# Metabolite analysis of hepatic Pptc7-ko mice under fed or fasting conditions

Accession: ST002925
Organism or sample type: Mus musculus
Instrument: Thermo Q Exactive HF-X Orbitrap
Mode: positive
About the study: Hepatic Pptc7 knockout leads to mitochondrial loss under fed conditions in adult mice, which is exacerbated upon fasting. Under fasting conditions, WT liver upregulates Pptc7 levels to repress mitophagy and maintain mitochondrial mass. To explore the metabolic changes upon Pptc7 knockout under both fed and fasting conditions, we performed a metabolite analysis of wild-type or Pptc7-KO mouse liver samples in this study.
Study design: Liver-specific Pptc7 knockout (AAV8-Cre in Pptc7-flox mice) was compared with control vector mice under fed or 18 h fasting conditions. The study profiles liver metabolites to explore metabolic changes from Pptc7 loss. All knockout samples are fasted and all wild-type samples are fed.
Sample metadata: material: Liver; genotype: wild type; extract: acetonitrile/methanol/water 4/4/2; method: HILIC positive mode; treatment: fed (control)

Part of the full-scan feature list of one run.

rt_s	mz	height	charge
400	134.096	2.8e5	-
401	760.489	7.1e5	1
401	313.103	5.9e5	-
401	778.476	3.3e5	-
401	434.398	4.4e5	1
402	194.009	3.4e5	-
402	180.138	2.9e5	-
404	98.072	7.0e5	-
404	123.941	1.5e6	-
404	166.097	3.8e5	-
405	111.092	1.9e6	-
405	148.025	5.2e5	-
405	84.064	3.9e5	-
406	234.077	4.7e5	-
406	190.020	3.1e5	-
406	277.921	3.0e5	-
406	601.518	8.2e5	1
406	746.563	7.8e5	-
407	148.060	7.9e5	-
407	603.534	5.3e5	1
408	265.100	7.4e5	-
409	177.138	9.8e5	-
409	745.556	2.3e6	-
409	242.284	3.3e5	-
409	703.412	2.9e5	-
409	136.048	2.8e5	-
410	332.330	3.6e6	1
410	714.506	2.4e6	1
410	721.506	2.0e6	1
410	718.533	1.7e6	1
410	432.274	1.7e6	1
410	701.408	1.5e6	-
410	316.222	1.0e6	-
410	575.502	1.0e6	-
410	334.294	9.2e5	-
410	330.336	7.4e5	1
410	726.461	7.2e5	1
410	736.488	5.3e5	-
410	270.315	4.9e5	-
410	360.362	4.5e5	-
410	303.308	3.7e5	-
410	750.521	3.5e5	1
410	241.025	3.1e5	-
411	79.990	2.9e6	-
411	104.107	2.6e6	-
411	120.966	1.2e6	-
411	473.264	4.3e5	-
411	205.943	3.9e5	-
411	189.970	3.2e5	-
412	123.941	1.3e6	-
412	702.412	7.2e5	-
412	576.506	4.5e5	1
413	136.940	8.5e5	-
413	114.066	2.6e6	-
413	107.967	2.1e6	-
413	139.123	4.3e5	-
413	192.944	3.8e5	-
413	160.037	2.9e5	-
415	212.095	1.6e6	-
415	481.280	8.4e5	-
415	865.526	7.7e5	1
415	499.291	3.6e5	-
415	690.506	3.5e5	-
415	144.138	3.4e5	-
415	329.279	3.2e5	-
415	305.189	3.1e5	-
415	300.326	3.0e5	-
416	313.284	1.8e6	1
416	138.055	1.6e6	-
416	889.527	7.8e5	1
416	158.154	5.9e5	-
416	245.266	4.9e5	-
416	238.143	3.7e5	-
416	482.323	3.7e5	-
416	200.996	3.6e5	-
416	929.503	3.2e5	1
416	261.163	1.9e6	1
416	156.102	1.3e6	-
416	202.969	7.9e5	-
416	139.131	7.1e5	-
416	502.293	5.1e5	-
416	111.519	4.7e5	-
416	265.154	3.4e5	-
417	356.279	1.1e6	1
417	124.112	7.8e5	-
417	526.292	6.1e5	-
417	892.693	5.9e5	1
417	231.170	5.3e5	-
417	332.096	4.4e5	-
417	917.557	3.5e5	-
417	206.077	3.4e5	-
417	817.050	3.2e5	-
417	939.542	2.9e5	-
418	913.527	1.2e6	1
418	307.043	1.0e6	-
418	284.972	5.2e5	-
418	931.525	4.5e5	1
418	836.545	4.0e5	-
418	259.282	3.8e5	-
418	941.557	2.8e5	-
